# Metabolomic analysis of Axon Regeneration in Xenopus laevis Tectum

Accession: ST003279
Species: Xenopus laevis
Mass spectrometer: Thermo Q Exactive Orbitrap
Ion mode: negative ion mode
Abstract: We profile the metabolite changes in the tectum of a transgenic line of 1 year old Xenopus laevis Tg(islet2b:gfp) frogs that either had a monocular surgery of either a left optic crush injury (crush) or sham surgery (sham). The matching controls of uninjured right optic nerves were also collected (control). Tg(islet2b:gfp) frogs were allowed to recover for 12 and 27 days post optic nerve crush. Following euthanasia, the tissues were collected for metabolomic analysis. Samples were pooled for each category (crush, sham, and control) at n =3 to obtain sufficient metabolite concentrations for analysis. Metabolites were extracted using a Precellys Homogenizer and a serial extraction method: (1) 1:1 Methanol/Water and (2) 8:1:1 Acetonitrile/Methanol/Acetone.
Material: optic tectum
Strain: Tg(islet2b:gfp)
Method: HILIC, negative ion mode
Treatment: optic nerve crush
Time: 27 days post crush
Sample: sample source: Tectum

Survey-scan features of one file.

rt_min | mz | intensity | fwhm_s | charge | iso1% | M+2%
1.84 | 257.819 | 2.0e4 | 4 | - | - | -
1.84 | 159.878 | 1.8e4 | 4 | - | - | -
1.84 | 68.994 | 1.8e4 | 6 | - | - | -
1.84 | 316.948 | 1.7e4 | 4 | - | - | -
1.84 | 182.896 | 1.6e4 | 4 | - | - | -
1.84 | 141.867 | 1.6e4 | 4 | - | - | -
1.84 | 235.926 | 1.5e4 | 4 | - | - | -
1.84 | 135.970 | 1.5e4 | 4 | - | - | -
1.84 | 157.870 | 1.5e4 | 5 | - | - | -
1.84 | 142.896 | 1.4e4 | 6 | - | - | -
1.84 | 305.963 | 1.4e4 | 4 | - | - | -
1.84 | 264.935 | 1.4e4 | 4 | - | - | -
1.84 | 123.901 | 1.3e4 | 4 | - | - | -
1.84 | 209.833 | 1.3e4 | 8 | - | - | -
1.84 | 166.832 | 1.3e4 | 4 | - | - | -
1.84 | 161.875 | 1.3e4 | 4 | - | - | -
1.84 | 186.103 | 1.3e4 | 4 | - | - | -
1.84 | 146.965 | 1.3e4 | 4 | - | - | -
1.84 | 307.961 | 1.2e4 | 4 | - | - | -
1.84 | 196.947 | 1.2e4 | 5 | - | - | -
1.84 | 196.811 | 1.1e4 | 13 | - | - | -
1.84 | 91.004 | 1.0e4 | 5 | - | - | -
1.84 | 258.916 | 1.0e4 | 4 | - | - | -
1.84 | 214.135 | 1.0e4 | 4 | - | - | -
1.84 | 143.864 | 9.9e3 | 4 | - | - | -
1.84 | 163.839 | 9.7e3 | 4 | - | - | -
1.84 | 179.902 | 9.2e3 | 4 | - | - | -
1.84 | 231.931 | 8.9e3 | 4 | - | - | -
1.84 | 332.922 | 8.4e3 | 4 | - | - | -
1.84 | 248.887 | 8.3e3 | 5 | - | - | -
1.84 | 384.936 | 8.3e3 | 4 | - | - | -
1.84 | 159.869 | 8.2e3 | 3 | - | - | -
1.84 | 230.766 | 8.0e3 | 4 | - | - | -
1.84 | 326.830 | 7.4e3 | 5 | - | - | -
1.84 | 188.933 | 7.4e3 | 9 | - | - | -
1.84 | 259.816 | 7.3e3 | 4 | - | - | -
1.84 | 277.131 | 7.3e3 | 4 | - | - | -
1.84 | 325.185 | 7.2e3 | 7 | - | - | -
1.84 | 138.005 | 7.1e3 | 19 | - | - | -
1.84 | 336.859 | 7.1e3 | 4 | - | - | -
1.84 | 203.799 | 6.6e3 | 7 | - | - | -
1.84 | 232.764 | 6.5e3 | 9 | - | - | -
1.84 | 126.880 | 6.4e3 | 4 | - | - | -
1.84 | 170.943 | 6.3e3 | 8 | - | - | -
1.84 | 218.817 | 6.1e3 | 6 | - | - | -
1.84 | 240.855 | 5.8e3 | 5 | - | - | -
1.84 | 144.894 | 5.7e3 | 6 | - | - | -
1.84 | 215.868 | 5.6e3 | 6 | - | - | -
1.84 | 309.958 | 5.6e3 | 7 | - | - | -
1.84 | 234.761 | 5.5e3 | 4 | - | - | -
1.84 | 265.877 | 5.4e3 | 5 | - | - | -
1.84 | 249.099 | 5.3e3 | 4 | - | - | -
1.84 | 225.897 | 5.2e3 | 4 | - | - | -
1.84 | 298.943 | 4.9e3 | 4 | - | - | -
1.84 | 169.873 | 4.8e3 | 4 | - | - | -
1.84 | 118.013 | 4.6e3 | 10 | - | - | -
1.84 | 118.930 | 4.5e3 | 6 | - | - | -
1.84 | 263.115 | 4.4e3 | 6 | - | - | -
1.84 | 145.949 | 4.4e3 | 8 | - | - | -
1.84 | 152.925 | 4.3e3 | 10 | - | - | -
1.84 | 159.886 | 4.2e3 | 6 | - | - | -
1.84 | 400.910 | 4.2e3 | 5 | - | - | -
1.84 | 236.081 | 4.2e3 | 7 | - | - | -
1.84 | 311.169 | 3.9e3 | 8 | - | - | -
1.84 | 228.994 | 3.8e3 | 8 | - | - | -
1.84 | 316.801 | 3.8e3 | 4 | - | - | -
1.84 | 325.833 | 3.7e3 | 7 | - | - | -
1.84 | 203.844 | 3.6e3 | 6 | - | - | -
1.84 | 144.893 | 3.6e3 | 19 | - | - | -
1.84 | 159.844 | 3.5e3 | 4 | - | - | -
1.84 | 108.934 | 3.4e3 | 16 | - | - | -
1.84 | 217.865 | 3.4e3 | 8 | - | - | -
1.84 | 318.798 | 3.2e3 | 7 | - | - | -
1.84 | 335.862 | 2.9e3 | 9 | - | - | -
1.84 | 257.919 | 2.9e3 | 5 | - | - | -
1.84 | 194.103 | 2.6e3 | 6 | - | - | -
1.84 | 265.148 | 2.5e3 | 8 | - | - | -
1.84 | 188.857 | 2.5e3 | 9 | - | - | -
1.84 | 306.773 | 2.4e3 | 13 | - | - | -
1.84 | 321.103 | 2.4e3 | 5 | - | - | -
1.84 | 498.784 | 2.3e3 | 15 | - | - | -
1.84 | 326.904 | 2.3e3 | 6 | - | - | -
1.84 | 178.880 | 2.1e3 | 21 | - | - | -
1.84 | 100.903 | 2.0e3 | 20 | - | - | -
1.84 | 177.844 | 2.0e3 | 10 | - | - | -
1.84 | 186.864 | 1.9e3 | 8 | - | - | -
1.84 | 265.851 | 1.8e3 | 6 | - | - | -
1.84 | 275.824 | 1.8e3 | 15 | - | - | -
1.84 | 253.773 | 1.7e3 | 12 | - | - | -
1.84 | 232.109 | 1.7e3 | 10 | - | - | -
1.84 | 233.808 | 1.7e3 | 25 | - | - | -
1.84 | 183.848 | 1.7e3 | 7 | - | - | -
1.84 | 81.977 | 1.7e3 | 8 | - | - | -
1.84 | 312.732 | 1.6e3 | 10 | - | - | -
1.84 | 127.896 | 1.6e3 | 5 | - | - | -
1.84 | 249.942 | 1.5e3 | 8 | - | - | -
1.84 | 116.006 | 1.5e3 | 8 | - | - | -
1.84 | 100.903 | 1.4e3 | 14 | - | - | -
1.84 | 292.896 | 1.4e3 | 9 | - | - | -
1.86 | 222.811 | 2.3e3 | 20 | - | - | -
1.86 | 87.714 | 1.9e3 | 10 | - | - | -
1.86 | 179.840 | 1.3e3 | 7 | - | - | -
1.88 | 87.714 | 2.0e3 | 7 | - | - | -
1.90 | 186.001 | 9.5e3 | 4 | - | - | -
1.90 | 362.970 | 1.8e3 | 102 | - | - | -
1.93 | 171.831 | 1.9e3 | 18 | - | - | -
1.93 | 130.991 | 1.5e3 | 7 | - | - | -
1.95 | 178.977 | 1.6e4 | 14 | - | - | -
1.95 | 87.718 | 1.6e3 | 24 | - | - | -
1.97 | 191.855 | 3.4e4 | 4 | - | - | -
1.97 | 68.994 | 1.6e4 | 4 | - | - | -
1.97 | 135.970 | 9.0e3 | 5 | - | - | -
1.98 | 102.956 | 2.5e3 | 5 | - | - | -
2.02 | 421.227 | 3.8e4 | 4 | 1 | 17 | -
2.02 | 186.001 | 3.7e4 | 4 | - | - | -
2.02 | 193.815 | 3.5e4 | 10 | - | - | -
2.02 | 128.959 | 3.5e4 | 3 | - | - | -
2.02 | 185.865 | 3.5e4 | 4 | - | - | -
2.02 | 158.846 | 3.3e4 | 4 | - | - | -
2.02 | 138.859 | 3.2e4 | 5 | - | - | -
2.02 | 172.867 | 3.1e4 | 4 | - | - | -
2.02 | 255.822 | 3.1e4 | 4 | - | - | -
2.02 | 139.001 | 2.8e4 | 5 | - | - | -
2.02 | 241.758 | 2.8e4 | 14 | - | - | -
2.02 | 257.819 | 2.6e4 | 4 | - | - | -
2.02 | 93.007 | 2.5e4 | 4 | - | - | -
2.02 | 189.931 | 2.4e4 | 4 | - | - | -
2.02 | 248.960 | 2.3e4 | 4 | - | - | -
2.02 | 146.938 | 2.3e4 | 4 | - | - | -
2.02 | 243.755 | 2.1e4 | 12 | - | - | -
2.02 | 129.975 | 2.0e4 | 4 | - | - | -
2.02 | 180.813 | 1.8e4 | 4 | - | - | -
2.02 | 114.016 | 1.6e4 | 4 | - | - | -
2.02 | 164.004 | 1.6e4 | 7 | - | - | -
2.02 | 141.867 | 1.6e4 | 4 | - | - | -
2.02 | 191.000 | 1.6e4 | 7 | - | - | -
2.02 | 82.953 | 1.6e4 | 6 | - | - | -
2.02 | 231.810 | 1.6e4 | 4 | - | - | -
2.02 | 235.926 | 1.5e4 | 4 | - | - | -
2.02 | 233.808 | 1.4e4 | 4 | - | - | -
2.02 | 198.808 | 1.4e4 | 13 | - | - | -
2.02 | 206.789 | 1.4e4 | 4 | - | - | -
2.02 | 159.878 | 1.3e4 | 4 | - | - | -
2.02 | 305.963 | 1.3e4 | 4 | - | - | -
2.02 | 180.812 | 1.3e4 | 5 | - | - | -
2.02 | 204.791 | 1.2e4 | 4 | - | - | -
2.02 | 214.135 | 1.2e4 | 4 | 1 | 17 | -
2.02 | 207.918 | 1.2e4 | 4 | - | - | -
2.02 | 316.948 | 1.2e4 | 4 | - | - | -
2.02 | 186.103 | 1.2e4 | 4 | - | - | -
2.02 | 307.961 | 1.1e4 | 6 | - | - | -
2.02 | 123.901 | 1.1e4 | 5 | - | - | -
2.02 | 200.119 | 1.0e4 | 4 | - | - | -
2.02 | 258.916 | 1.0e4 | 4 | - | - | -
2.02 | 136.909 | 9.7e3 | 4 | - | - | -
2.02 | 179.902 | 9.6e3 | 6 | - | - | -
2.02 | 196.946 | 9.3e3 | 4 | - | - | -
2.02 | 212.884 | 8.9e3 | 4 | - | - | -
2.02 | 328.128 | 8.8e3 | 7 | 1 | 19 | -
2.02 | 264.935 | 8.8e3 | 4 | - | - | -
2.02 | 231.931 | 8.4e3 | 5 | - | - | -
2.02 | 259.816 | 8.4e3 | 7 | - | - | -
2.02 | 182.810 | 8.2e3 | 4 | - | - | -
2.02 | 143.864 | 8.2e3 | 4 | - | - | -
2.02 | 173.084 | 8.1e3 | 4 | - | - | -
2.02 | 326.830 | 8.0e3 | 4 | - | - | -
2.02 | 381.160 | 8.0e3 | 4 | - | - | -
2.02 | 126.880 | 8.0e3 | 4 | - | - | -
2.02 | 146.965 | 7.7e3 | 4 | - | - | -
2.02 | 208.786 | 7.4e3 | 5 | - | - | -
2.02 | 248.887 | 7.2e3 | 6 | - | - | -
2.02 | 159.869 | 7.2e3 | 6 | - | - | -
2.02 | 112.982 | 7.1e3 | 12 | - | - | -
2.02 | 300.097 | 7.1e3 | 5 | - | - | -
2.02 | 161.875 | 6.8e3 | 6 | - | - | -
2.02 | 336.859 | 6.6e3 | 6 | - | - | -
2.02 | 267.748 | 6.5e3 | 5 | - | - | -
2.02 | 134.046 | 6.4e3 | 12 | - | - | -
2.02 | 128.877 | 6.3e3 | 4 | - | - | -
2.02 | 332.922 | 6.0e3 | 4 | - | - | -
2.02 | 188.933 | 6.0e3 | 4 | - | - | -
2.02 | 118.013 | 6.0e3 | 4 | - | - | -
2.02 | 314.112 | 6.0e3 | 5 | - | - | -
2.02 | 104.953 | 5.6e3 | 6 | - | - | -
2.02 | 238.858 | 5.5e3 | 8 | - | - | -
2.02 | 249.099 | 5.4e3 | 4 | - | - | -
2.02 | 316.801 | 5.1e3 | 4 | - | - | -
2.02 | 171.870 | 5.1e3 | 5 | - | - | -
2.02 | 215.868 | 4.9e3 | 12 | - | - | -
2.02 | 384.936 | 4.9e3 | 7 | - | - | -
2.02 | 298.943 | 4.6e3 | 4 | - | - | -
2.02 | 199.886 | 4.6e3 | 6 | - | - | -
2.02 | 197.963 | 4.5e3 | 5 | - | - | -
2.02 | 269.746 | 4.5e3 | 7 | - | - | -
2.02 | 211.065 | 4.4e3 | 8 | - | - | -
2.02 | 174.864 | 4.4e3 | 4 | - | - | -
2.02 | 118.930 | 4.2e3 | 10 | - | - | -
2.02 | 236.081 | 4.1e3 | 5 | - | - | -
2.02 | 265.877 | 4.1e3 | 7 | - | - | -
2.02 | 125.899 | 3.8e3 | 5 | - | - | -
2.02 | 400.910 | 3.8e3 | 10 | - | - | -
2.02 | 265.750 | 3.8e3 | 6 | - | - | -
2.02 | 321.103 | 3.7e3 | 4 | - | - | -
2.02 | 145.941 | 3.7e3 | 8 | - | - | -
2.02 | 197.813 | 3.6e3 | 6 | - | - | -
2.02 | 222.765 | 3.5e3 | 10 | - | - | -
2.02 | 168.875 | 3.5e3 | 5 | - | - | -
2.02 | 162.834 | 3.5e3 | 9 | - | - | -
2.02 | 181.899 | 3.3e3 | 13 | - | - | -
2.02 | 125.898 | 3.3e3 | 4 | - | - | -
2.02 | 408.179 | 3.3e3 | 5 | - | - | -
2.02 | 235.805 | 3.2e3 | 8 | - | - | -
2.02 | 224.763 | 3.1e3 | 5 | - | - | -
2.02 | 265.851 | 2.9e3 | 6 | - | - | -
2.02 | 163.846 | 2.8e3 | 5 | - | - | -
2.02 | 498.784 | 2.5e3 | 8 | - | - | -
2.02 | 156.056 | 2.5e3 | 6 | - | - | -
2.02 | 308.770 | 2.5e3 | 12 | - | - | -
2.02 | 182.988 | 2.4e3 | 5 | - | - | -
2.02 | 100.904 | 2.0e3 | 9 | - | - | -
2.02 | 220.766 | 1.9e3 | 16 | - | - | -
2.02 | 258.819 | 1.9e3 | 10 | - | - | -
2.02 | 520.910 | 1.8e3 | 4 | - | - | -
2.02 | 273.827 | 1.8e3 | 21 | - | - | -
2.02 | 228.799 | 1.6e3 | 9 | - | - | -
2.02 | 87.718 | 1.6e3 | 16 | - | - | -
2.02 | 127.896 | 1.6e3 | 5 | - | - | -
2.02 | 280.909 | 1.6e3 | 14 | - | - | -
2.02 | 199.823 | 1.6e3 | 9 | - | - | -
2.02 | 135.912 | 1.6e3 | 5 | - | - | -
2.02 | 91.876 | 1.4e3 | 8 | - | - | -
2.02 | 202.802 | 1.3e3 | 13 | - | - | -
2.04 | 196.892 | 1.6e3 | 5 | - | - | -
2.04 | 181.837 | 1.4e3 | 7 | - | - | -
2.09 | 789.488 | 2.1e3 | 12 | - | - | -
2.11 | 68.994 | 2.5e4 | 8 | - | - | -
2.11 | 178.977 | 1.6e4 | 10 | - | - | -
2.11 | 197.802 | 2.9e3 | 10 | - | - | -
2.11 | 87.720 | 2.1e3 | 15 | - | - | -
2.11 | 256.822 | 1.4e3 | 10 | - | - | -
2.11 | 121.003 | 1.4e3 | 30 | - | - | -
2.11 | 205.841 | 1.4e3 | 18 | - | - | -
2.12 | 82.953 | 3.6e4 | 3 | - | - | -
2.12 | 180.972 | 3.6e4 | 3 | - | - | -
2.12 | 170.870 | 3.5e4 | 4 | - | - | -
2.12 | 186.001 | 3.0e4 | 4 | - | - | -
2.12 | 421.227 | 2.8e4 | 4 | 1 | 21 | -
2.12 | 193.815 | 2.8e4 | 6 | - | - | -
2.12 | 148.006 | 2.7e4 | 4 | - | - | -
2.12 | 137.008 | 2.6e4 | 4 | - | - | -
2.12 | 236.087 | 2.6e4 | 4 | - | - | -
2.12 | 115.003 | 2.5e4 | 4 | - | - | -
2.12 | 255.822 | 2.2e4 | 4 | - | - | -
2.12 | 244.985 | 2.2e4 | 92 | - | - | -
2.12 | 172.867 | 2.2e4 | 4 | - | - | -
2.12 | 256.050 | 2.2e4 | 4 | - | - | -
2.12 | 257.819 | 2.1e4 | 4 | - | - | -
2.12 | 239.760 | 2.1e4 | 10 | - | - | -
2.12 | 185.865 | 1.8e4 | 3 | - | - | -
2.12 | 248.961 | 1.7e4 | 4 | - | - | -
2.12 | 144.991 | 1.5e4 | 29 | - | - | -
2.12 | 157.872 | 1.4e4 | 4 | - | - | -
2.12 | 135.970 | 1.4e4 | 4 | - | - | -
2.12 | 84.950 | 1.2e4 | 4 | - | - | -
2.12 | 182.896 | 1.2e4 | 4 | - | - | -
2.12 | 129.975 | 1.1e4 | 4 | - | - | -
2.12 | 235.926 | 1.1e4 | 4 | - | - | -
2.12 | 204.791 | 9.8e3 | 4 | - | - | -
2.12 | 194.988 | 9.5e3 | 61 | - | - | -
2.12 | 196.946 | 9.3e3 | 4 | - | - | -
2.12 | 259.816 | 9.2e3 | 4 | - | - | -
2.12 | 344.979 | 9.2e3 | 125 | - | - | -
2.12 | 118.013 | 9.0e3 | 3 | - | - | -
2.12 | 168.989 | 7.8e3 | 38 | - | - | -
2.12 | 305.963 | 7.7e3 | 4 | - | - | -
2.12 | 245.752 | 7.7e3 | 6 | - | - | -
2.12 | 381.160 | 7.5e3 | 4 | - | - | -
2.12 | 135.004 | 7.5e3 | 4 | - | - | -
2.12 | 105.959 | 7.5e3 | 5 | - | - | -
2.12 | 179.902 | 7.1e3 | 4 | - | - | -
2.12 | 258.916 | 6.9e3 | 4 | - | - | -
2.12 | 114.989 | 6.8e3 | 7 | - | - | -
2.12 | 325.184 | 6.8e3 | 6 | - | - | -
2.12 | 206.012 | 6.1e3 | 5 | - | - | -
2.12 | 126.921 | 6.1e3 | 5 | - | - | -
2.12 | 138.005 | 5.9e3 | 7 | - | - | -
2.12 | 386.075 | 5.9e3 | 5 | - | - | -
2.12 | 294.982 | 5.8e3 | 67 | - | - | -
2.12 | 264.935 | 5.7e3 | 4 | - | - | -
2.12 | 124.923 | 5.6e3 | 4 | - | - | -
2.12 | 169.873 | 5.2e3 | 4 | - | - | -
2.12 | 98.906 | 5.2e3 | 5 | - | - | -
2.12 | 263.115 | 5.2e3 | 4 | - | - | -
2.12 | 258.985 | 5.0e3 | 13 | - | - | -
2.12 | 220.814 | 4.9e3 | 4 | - | - | -
2.12 | 311.169 | 4.8e3 | 4 | - | - | -
2.12 | 144.894 | 4.7e3 | 4 | - | - | -
2.12 | 252.014 | 4.7e3 | 5 | - | - | -
2.12 | 254.012 | 4.5e3 | 5 | - | - | -
2.12 | 104.953 | 4.5e3 | 3 | - | - | -
2.12 | 170.023 | 4.4e3 | 4 | - | - | -
2.12 | 236.081 | 4.0e3 | 5 | - | - | -
2.12 | 78.918 | 3.9e3 | 4 | - | - | -
2.12 | 197.963 | 3.8e3 | 3 | - | - | -
2.12 | 228.994 | 3.6e3 | 5 | - | - | -
2.12 | 226.978 | 3.5e3 | 6 | - | - | -
2.12 | 88.003 | 3.5e3 | 7 | - | - | -
2.12 | 222.080 | 3.3e3 | 6 | - | - | -
2.12 | 152.925 | 3.2e3 | 6 | - | - | -
2.12 | 238.932 | 3.2e3 | 4 | - | - | -
2.12 | 267.953 | 3.1e3 | 5 | - | - | -
2.12 | 197.812 | 3.0e3 | 4 | - | - | -
2.12 | 260.141 | 2.8e3 | 5 | - | - | -
2.12 | 211.830 | 2.7e3 | 7 | - | - | -
2.12 | 209.061 | 2.4e3 | 5 | - | - | -
2.12 | 87.720 | 2.4e3 | 3 | - | - | -
2.12 | 194.924 | 2.3e3 | 10 | - | - | -
2.12 | 87.721 | 2.2e3 | 6 | - | - | -
2.12 | 126.979 | 2.2e3 | 7 | - | - | -
2.12 | 296.981 | 2.1e3 | 12 | - | - | -
2.12 | 288.088 | 2.0e3 | 6 | - | - | -
2.12 | 315.805 | 2.0e3 | 14 | - | - | -
2.16 | 87.722 | 1.5e3 | 16 | - | - | -
2.23 | 128.958 | 1.7e4 | 4 | - | - | -
2.23 | 216.877 | 8.3e3 | 6 | - | - | -
2.23 | 134.046 | 8.0e3 | 4 | - | - | -
2.23 | 129.975 | 7.0e3 | 4 | - | - | -
2.25 | 214.880 | 2.3e4 | 6 | - | - | -
2.25 | 206.789 | 5.5e3 | 6 | - | - | -
2.25 | 136.909 | 4.5e3 | 4 | - | - | -
2.26 | 165.000 | 3.7e4 | 17 | - | - | -
2.26 | 257.819 | 2.1e4 | 5 | - | - | -
2.26 | 193.815 | 2.0e4 | 6 | - | - | -
2.26 | 158.846 | 1.6e4 | 6 | - | - | -
2.26 | 248.961 | 1.5e4 | 5 | - | - | -
2.26 | 138.859 | 1.4e4 | 5 | - | - | -
2.26 | 223.798 | 1.2e4 | 16 | - | - | -
2.26 | 189.931 | 1.2e4 | 5 | - | - | -
2.26 | 185.865 | 1.0e4 | 4 | - | - | -
2.26 | 146.938 | 9.8e3 | 5 | - | - | -
2.26 | 225.795 | 9.0e3 | 6 | - | - | -
2.26 | 235.926 | 7.9e3 | 6 | - | - | -
2.26 | 316.948 | 7.7e3 | 6 | - | - | -
2.26 | 179.902 | 7.0e3 | 6 | - | - | -
2.26 | 161.842 | 6.7e3 | 6 | - | - | -
2.26 | 159.878 | 4.8e3 | 6 | - | - | -
2.26 | 141.867 | 3.6e3 | 12 | - | - | -
2.26 | 197.042 | 1.8e3 | 7 | - | - | -
2.26 | 201.821 | 1.6e3 | 9 | - | - | -
2.28 | 87.721 | 1.4e3 | 21 | - | - | -
2.30 | 259.001 | 2.0e3 | 31 | - | - | -
2.32 | 178.977 | 1.6e4 | 10 | - | - | -
2.33 | 82.953 | 3.8e4 | 7 | - | - | -
2.33 | 107.993 | 3.5e4 | 4 | - | - | -
2.33 | 128.959 | 3.1e4 | 7 | - | - | -
2.33 | 180.972 | 3.0e4 | 3 | - | - | -
2.33 | 137.008 | 2.5e4 | 5 | - | - | -
2.33 | 129.975 | 1.5e4 | 7 | - | - | -
2.33 | 189.931 | 1.2e4 | 7 | - | - | -
2.33 | 196.946 | 1.0e4 | 5 | - | - | -
2.33 | 112.982 | 7.2e3 | 6 | - | - | -
2.33 | 166.832 | 6.4e3 | 7 | - | - | -
2.33 | 182.896 | 6.4e3 | 7 | - | - | -
2.33 | 118.013 | 5.5e3 | 8 | - | - | -
2.33 | 325.185 | 5.2e3 | 7 | - | - | -
2.33 | 104.953 | 4.8e3 | 6 | - | - | -
2.33 | 163.839 | 4.7e3 | 7 | - | - | -
2.33 | 146.965 | 4.5e3 | 7 | - | - | -
2.33 | 138.005 | 4.0e3 | 12 | - | - | -
2.33 | 307.961 | 3.7e3 | 13 | - | - | -
2.33 | 382.164 | 2.1e3 | 7 | - | - | -
2.33 | 257.919 | 1.8e3 | 15 | - | - | -
2.33 | 100.904 | 1.5e3 | 12 | - | - | -
2.35 | 68.994 | 2.2e4 | 9 | - | - | -
2.35 | 256.050 | 2.0e4 | 8 | - | - | -
2.35 | 255.822 | 1.5e4 | 5 | - | - | -
2.35 | 186.103 | 9.7e3 | 13 | - | - | -
2.35 | 245.947 | 1.7e3 | 10 | - | - | -
2.35 | 112.972 | 1.7e3 | 3 | - | - | -
2.35 | 178.904 | 1.5e3 | 9 | - | - | -
2.38 | 180.972 | 3.6e4 | 4 | - | - | -
2.38 | 421.227 | 3.4e4 | 6 | 1 | 18 | -
2.38 | 248.961 | 2.6e4 | 6 | - | - | -
2.38 | 107.993 | 1.5e4 | 7 | - | - | -
2.38 | 158.846 | 1.2e4 | 3 | - | - | -
2.38 | 316.948 | 9.7e3 | 6 | - | - | -
2.38 | 264.935 | 7.0e3 | 13 | - | - | -
2.38 | 114.016 | 6.0e3 | 7 | - | - | -
2.38 | 332.922 | 5.2e3 | 12 | - | - | -
2.38 | 197.889 | 4.6e3 | 6 | - | - | -
2.38 | 258.916 | 4.2e3 | 20 | - | - | -
2.38 | 298.943 | 4.0e3 | 6 | - | - | -
2.38 | 138.906 | 2.2e3 | 6 | - | - | -
2.38 | 194.103 | 2.0e3 | 10 | - | - | -
2.38 | 280.909 | 1.9e3 | 8 | - | - | -
2.40 | 177.865 | 3.3e3 | 17 | - | - | -
2.40 | 789.438 | 1.9e3 | 28 | - | - | -
2.45 | 82.953 | 3.0e4 | 4 | - | - | -
2.45 | 68.994 | 2.1e4 | 7 | - | - | -
2.45 | 139.001 | 1.3e4 | 7 | - | - | -
